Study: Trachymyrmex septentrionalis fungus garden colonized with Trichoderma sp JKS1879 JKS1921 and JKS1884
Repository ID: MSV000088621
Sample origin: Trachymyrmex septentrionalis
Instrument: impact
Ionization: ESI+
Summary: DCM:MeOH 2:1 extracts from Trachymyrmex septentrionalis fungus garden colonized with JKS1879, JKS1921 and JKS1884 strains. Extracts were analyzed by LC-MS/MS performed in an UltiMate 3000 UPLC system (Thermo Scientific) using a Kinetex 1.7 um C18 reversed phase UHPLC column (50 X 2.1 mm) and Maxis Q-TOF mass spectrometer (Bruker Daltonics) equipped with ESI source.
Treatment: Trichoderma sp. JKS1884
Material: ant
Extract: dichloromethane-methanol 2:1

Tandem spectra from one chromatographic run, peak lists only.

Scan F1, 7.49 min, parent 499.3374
107.081 6
107.970 6
108.088 5
140.075 5
159.117 6
163.156 6
202.111 8
206.191 100
207.194 10
234.219 13
283.254 5
312.326 5
317.967 5
440.254 5

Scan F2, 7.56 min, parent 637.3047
147.119 17
239.046 10
295.109 5
337.023 66
338.027 7
393.085 68
394.088 10
469.118 12
525.178 54
526.183 12
581.242 100
582.243 33
583.245 5
637.306 20

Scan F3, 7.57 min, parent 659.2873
135.132 2
184.073 4
206.193 7
208.206 12
324.185 3
391.159 3
502.495 9
503.505 6
520.513 7
521.508 3
522.520 3
583.248 3
657.400 3
659.287 100

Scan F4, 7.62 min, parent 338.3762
137.136 3
176.153 3
180.182 2
184.074 10
185.128 3
202.106 4
206.163 3
206.193 4
221.092 3
284.332 3
297.103 3
308.146 4
336.359 3
338.378 100

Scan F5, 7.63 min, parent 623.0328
287.948 8
289.942 8
331.954 12
351.961 8
393.970 26
413.976 17
415.970 17
455.986 18
475.990 23
477.988 40
540.004 100
541.008 12
558.017 31
623.031 83

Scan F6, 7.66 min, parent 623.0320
289.943 8
331.953 13
351.959 10
393.970 21
413.977 19
415.971 18
455.986 22
457.980 7
475.993 24
477.988 42
540.006 100
541.007 10
558.016 35
623.032 80

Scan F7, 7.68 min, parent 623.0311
289.941 6
331.953 12
351.960 9
353.955 6
393.969 22
413.977 13
415.973 16
455.989 20
475.994 25
477.989 34
540.006 100
541.007 13
558.016 29
623.033 100

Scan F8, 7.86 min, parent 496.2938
123.118 3
157.104 3
179.111 3
205.055 3
256.277 3
269.127 4
284.329 4
451.318 3
453.330 4
493.347 3
493.545 3
494.488 4
494.566 56
496.292 100

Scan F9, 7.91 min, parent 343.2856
108.085 3
125.005 9
184.075 100
185.076 12
186.079 3
206.191 38
207.197 6
208.208 51
209.211 20
236.240 6
262.132 3
312.320 4
313.327 3
341.396 14

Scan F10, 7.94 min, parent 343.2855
104.111 2
125.002 5
184.043 4
184.075 100
185.076 4
186.074 3
206.192 22
207.195 6
208.207 43
209.210 15
341.401 5

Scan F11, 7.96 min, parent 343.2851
98.988 3
110.102 2
125.004 8
184.075 100
185.074 6
206.189 20
207.196 4
208.208 49
209.211 9
236.236 4
312.332 3
341.264 2
341.376 2

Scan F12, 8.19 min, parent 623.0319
331.954 14
351.960 9
393.967 22
413.977 12
415.969 17
455.986 18
457.982 7
475.994 20
477.989 43
540.006 96
541.008 14
558.017 33
620.707 7
623.031 100
